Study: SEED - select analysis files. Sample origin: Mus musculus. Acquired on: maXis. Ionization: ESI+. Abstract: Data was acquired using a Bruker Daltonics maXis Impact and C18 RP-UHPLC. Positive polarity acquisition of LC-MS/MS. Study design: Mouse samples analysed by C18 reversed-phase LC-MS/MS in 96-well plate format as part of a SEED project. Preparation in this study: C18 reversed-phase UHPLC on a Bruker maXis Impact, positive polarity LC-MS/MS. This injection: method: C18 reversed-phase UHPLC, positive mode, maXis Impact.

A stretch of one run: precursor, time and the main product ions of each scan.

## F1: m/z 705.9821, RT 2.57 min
{"peak_mz": [602.020, 622.029, 644.011, 645.004, 685.957, 705.983],
 "abundance": [14.16, 34.16, 100.00, 8.25, 4.29, 28.78]}

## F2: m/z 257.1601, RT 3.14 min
{"peak_mz": [70.068, 84.082, 100.077, 116.071, 151.124, 160.107, 197.127, 198.112, 199.114, 257.159],
 "abundance": [7.92, 7.65, 6.84, 24.12, 4.86, 5.91, 12.11, 100.00, 7.28, 8.50]}

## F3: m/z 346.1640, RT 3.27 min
{"peak_mz": [84.081, 101.058, 110.072, 168.082, 184.075, 185.083, 186.090, 246.112, 256.138, 284.125, 285.136, 286.141, 287.145, 346.165],
 "abundance": [4.67, 4.59, 5.91, 6.90, 6.26, 19.34, 21.08, 19.76, 4.03, 27.47, 93.51, 24.68, 4.16, 100.00]}

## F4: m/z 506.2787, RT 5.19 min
{"peak_mz": [147.118, 159.117, 184.074, 213.164, 247.169, 337.254, 355.264, 356.266, 373.274, 374.277, 411.248, 413.268],
 "abundance": [4.08, 4.78, 9.04, 6.67, 4.29, 4.49, 100.00, 28.52, 21.25, 5.78, 4.03, 27.95]}

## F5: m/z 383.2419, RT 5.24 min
{"peak_mz": [91.057, 95.087, 133.103, 348.293, 381.183, 381.227, 383.241],
 "abundance": [7.20, 5.50, 5.50, 5.36, 5.50, 30.81, 100.00]}

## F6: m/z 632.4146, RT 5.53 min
{"peak_mz": [147.118, 159.117, 161.134, 195.138, 337.253, 353.250, 355.264, 356.268, 371.260, 373.275, 374.279, 391.284, 410.259, 410.760, 419.265, 429.233, 430.233, 445.227, 447.244, 448.246, 463.240, 465.252, 466.258, 483.266, 605.899, 614.404, 614.906, 632.415],
 "abundance": [3.88, 10.28, 6.68, 4.26, 10.82, 3.97, 64.99, 17.70, 3.73, 21.74, 6.30, 5.97, 6.20, 3.99, 6.45, 15.04, 4.00, 7.11, 38.28, 12.13, 7.77, 20.23, 6.19, 6.77, 4.14, 4.95, 4.35, 100.00]}

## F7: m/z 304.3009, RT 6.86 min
{"peak_mz": [91.056, 92.059, 121.102, 159.116, 212.238, 213.240, 245.123, 304.301],
 "abundance": [95.02, 5.82, 5.19, 4.80, 100.00, 10.33, 5.77, 97.90]}

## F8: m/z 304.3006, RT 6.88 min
{"peak_mz": [91.055, 92.060, 113.059, 159.113, 212.239, 213.244, 304.301],
 "abundance": [82.91, 5.43, 4.81, 5.22, 100.00, 12.95, 88.53]}

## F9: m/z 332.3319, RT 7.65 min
{"peak_mz": [91.055, 133.101, 240.270, 241.276, 249.154, 330.341, 332.331],
 "abundance": [68.46, 5.48, 100.00, 14.75, 7.20, 5.63, 81.69]}

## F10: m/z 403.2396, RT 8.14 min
{"peak_mz": [173.086, 174.093, 175.097, 176.107, 187.101, 188.107, 189.111, 198.091, 202.123, 203.125, 213.115, 214.122, 216.139, 228.138, 229.142, 333.159, 345.160, 347.176, 348.183, 359.178, 360.183, 361.187, 373.194, 374.194, 387.208, 388.217, 389.218, 403.239],
 "abundance": [16.69, 53.27, 10.80, 10.51, 16.33, 93.16, 27.49, 12.63, 38.33, 13.43, 30.71, 15.32, 23.12, 74.37, 13.16, 12.76, 28.10, 24.55, 10.28, 16.89, 10.69, 10.98, 100.00, 22.53, 21.69, 37.33, 16.77, 75.00]}

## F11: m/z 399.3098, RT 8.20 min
{"peak_mz": [175.012, 188.105, 213.117, 228.138, 231.075, 373.192, 388.216, 399.310],
 "abundance": [3.98, 5.44, 4.04, 2.83, 2.48, 10.85, 4.17, 100.00]}

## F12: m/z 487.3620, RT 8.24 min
{"peak_mz": [485.113, 485.326, 487.362],
 "abundance": [14.20, 5.79, 100.00]}
